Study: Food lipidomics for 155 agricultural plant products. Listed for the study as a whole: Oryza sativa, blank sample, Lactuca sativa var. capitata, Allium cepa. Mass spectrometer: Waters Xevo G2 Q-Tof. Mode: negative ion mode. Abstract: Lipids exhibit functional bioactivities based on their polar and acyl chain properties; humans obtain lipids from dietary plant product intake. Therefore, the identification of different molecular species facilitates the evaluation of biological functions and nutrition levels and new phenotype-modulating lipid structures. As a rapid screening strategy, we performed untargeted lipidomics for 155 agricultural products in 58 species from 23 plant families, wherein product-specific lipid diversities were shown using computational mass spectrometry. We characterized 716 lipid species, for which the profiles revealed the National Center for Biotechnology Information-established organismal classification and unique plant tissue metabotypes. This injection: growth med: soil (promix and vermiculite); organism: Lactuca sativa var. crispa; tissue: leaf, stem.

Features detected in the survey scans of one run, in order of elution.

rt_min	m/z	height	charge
9.76	124.053	3.0e2	-
9.77	137.036	1.9e2	-
9.77	756.454	2.8e2	-
9.78	674.477	1.8e2	-
9.78	195.810	1.8e2	-
9.79	696.476	5.9e2	-
9.80	123.056	4.1e2	-
9.80	734.459	3.9e2	-
9.80	694.456	3.4e2	-
9.80	221.846	2.1e2	-
9.81	670.447	2.8e2	-
9.81	123.059	2.8e2	-
9.81	691.445	2.7e2	-
9.81	146.969	2.4e2	-
9.82	485.286	2.3e2	-
9.82	698.489	4.0e2	-
9.82	123.062	1.9e2	-
9.83	669.453	5.9e2	-
9.83	144.883	3.3e2	-
9.84	158.974	4.9e2	-
9.85	320.719	2.4e2	-
9.85	937.534	2.1e2	-
9.86	101.937	1.8e2	-
9.86	755.432	3.6e2	-
9.86	938.548	1.9e2	-
9.87	158.979	5.9e2	-
9.87	187.940	2.4e2	-
9.87	144.876	2.0e2	-
9.87	757.443	1.7e2	-
9.87	322.716	3.6e2	-
9.87	758.454	2.0e2	-
9.87	134.036	1.6e2	-
9.88	669.452	6.3e2	-
9.88	106.043	1.7e2	-
9.88	697.481	7.0e2	-
9.89	146.961	1.9e2	-
9.89	699.489	1.9e2	-
9.90	694.449	5.2e2	-
9.90	127.051	2.8e2	-
9.90	197.809	2.6e2	-
9.91	791.419	2.3e2	-
9.91	769.436	1.7e2	-
9.91	146.967	3.9e2	-
9.91	320.712	2.5e2	-
9.92	670.441	3.1e2	-
9.93	286.754	4.9e2	-
9.93	124.051	1.8e2	-
9.93	113.000	1.7e2	-
9.93	142.884	2.7e2	-
9.94	673.472	3.3e2	-
9.94	697.492	4.6e2	-
9.94	320.716	3.5e2	-
9.95	673.477	4.0e2	-
9.95	187.945	2.8e2	-
9.96	694.450	4.5e2	-
9.96	158.977	6.7e2	-
9.96	756.451	2.9e2	-
9.96	793.428	1.7e2	-
9.97	146.966	2.4e2	-
9.97	195.809	2.0e2	-
9.97	755.445	2.0e2	-
9.97	951.507	1.9e2	-
9.98	672.462	5.7e2	-
9.98	125.036	2.4e2	-
9.98	144.882	4.3e2	-
9.98	791.395	2.2e2	-
9.99	123.056	3.0e2	-
9.99	201.959	2.2e2	-
10.00	485.279	6.4e2	-
10.00	692.452	2.1e2	-
10.00	780.437	2.0e2	-
10.01	134.034	2.1e2	-
10.01	694.452	2.4e2	-
10.02	669.451	6.3e2	-
10.02	691.434	5.4e2	-
10.03	197.806	2.6e2	-
10.04	159.976	2.5e2	-
10.04	758.462	2.3e2	-
10.04	320.719	2.6e2	-
10.04	279.924	1.9e2	-
10.05	937.537	4.1e2	-
10.05	699.489	2.2e2	-
10.05	324.717	2.2e2	-
10.05	127.054	1.9e2	-
10.06	158.977	6.4e2	-
10.06	187.946	1.8e2	-
10.07	320.715	2.2e2	-
10.07	106.039	1.7e2	-
10.08	938.547	4.7e2	-
10.08	120.057	1.9e2	-
10.08	134.036	2.2e2	-
10.08	221.838	2.0e2	-
10.10	780.437	2.0e2	-
10.10	937.522	2.6e2	-
10.10	123.056	2.3e2	-
10.10	134.033	2.7e2	-
10.10	146.964	2.0e2	-
10.11	754.430	1.8e2	-
10.11	791.435	1.8e2	-
10.11	697.479	5.2e2	1
10.11	694.452	4.9e2	-
10.11	937.522	2.6e2	-
10.11	197.806	2.5e2	-
10.12	670.448	3.2e2	-
10.12	136.049	1.6e2	-
10.12	142.883	2.9e2	-
10.12	320.713	2.2e2	-
10.12	107.024	1.6e2	-
10.13	672.473	6.2e2	-
10.13	148.052	2.7e2	-
10.13	691.430	2.5e2	-
10.14	669.453	6.2e2	-
10.14	137.012	3.0e2	-
10.14	734.464	2.3e2	-
10.14	759.451	1.8e2	-
10.14	696.465	5.7e2	-
10.14	673.491	2.3e2	-
10.14	112.998	1.6e2	-
10.14	757.446	1.6e2	-
10.15	197.810	2.7e2	-
10.15	231.929	2.6e2	-
10.15	150.065	2.3e2	-
10.15	142.881	2.2e2	-
10.15	106.042	1.7e2	-
10.16	937.535	3.8e2	-
10.16	180.843	7.1e2	-
10.17	137.008	2.0e2	-
10.17	148.049	1.9e2	-
10.17	691.441	3.0e2	-
10.17	793.423	2.2e2	-
10.18	320.720	2.9e2	-
10.18	670.455	2.8e2	-
10.19	729.430	4.4e2	-
10.19	199.805	1.6e2	-
10.19	159.975	2.0e2	-
10.20	780.447	1.9e2	-
10.21	793.450	2.1e2	-
10.21	134.035	2.0e2	-
10.22	692.444	1.9e2	-
10.22	124.055	3.7e2	-
10.22	320.717	2.4e2	-
10.22	195.811	1.8e2	-
10.23	322.718	4.2e2	-
10.23	120.057	1.7e2	-
10.24	187.943	2.1e2	-
10.24	324.711	1.7e2	-
10.24	731.424	2.3e2	-
10.24	197.808	2.2e2	-
10.24	734.470	1.9e2	-
10.24	756.436	1.6e2	-
10.26	112.998	2.7e2	-
10.26	142.883	2.2e2	-
10.26	158.976	5.4e2	-
10.27	670.465	2.9e2	-
10.27	146.878	2.4e2	-
10.27	697.476	4.8e2	-
10.27	122.043	1.7e2	-
10.28	322.717	2.7e2	-
10.28	937.536	2.1e2	-
10.29	731.442	2.2e2	-
10.29	123.055	1.9e2	-
10.29	199.803	1.8e2	-
10.29	106.039	2.4e2	-
10.29	142.885	2.0e2	-
10.30	672.470	5.2e2	-
10.30	144.881	3.6e2	-
10.30	753.428	3.0e2	-
10.30	129.030	2.2e2	-
10.30	756.445	3.0e2	-
10.30	124.049	2.1e2	-
10.30	187.944	1.7e2	-
10.31	320.720	2.5e2	-
10.31	110.039	1.7e2	-
10.31	937.523	2.5e2	-
10.31	729.420	1.7e2	-
10.32	324.718	1.6e2	-
10.32	485.286	1.9e2	-
10.32	139.007	1.7e2	-
10.33	195.810	2.0e2	-
10.34	697.487	4.8e2	-
10.35	136.053	2.7e2	-
10.35	698.483	2.6e2	-
10.35	106.042	1.8e2	-
10.35	158.975	6.1e2	-
10.35	142.884	2.4e2	-
10.35	124.056	2.3e2	-
10.35	123.059	2.2e2	-
10.36	670.470	3.0e2	-
10.37	734.464	2.1e2	-
10.37	699.500	2.0e2	-
10.38	158.978	5.3e2	-
10.38	791.425	2.3e2	-
10.38	793.451	1.7e2	-
10.38	187.946	1.8e2	-
10.38	136.049	1.6e2	-
10.39	134.034	2.7e2	-
10.39	148.052	2.4e2	-
10.39	754.433	2.0e2	-
10.39	121.039	2.8e2	-
10.40	697.480	4.5e2	-
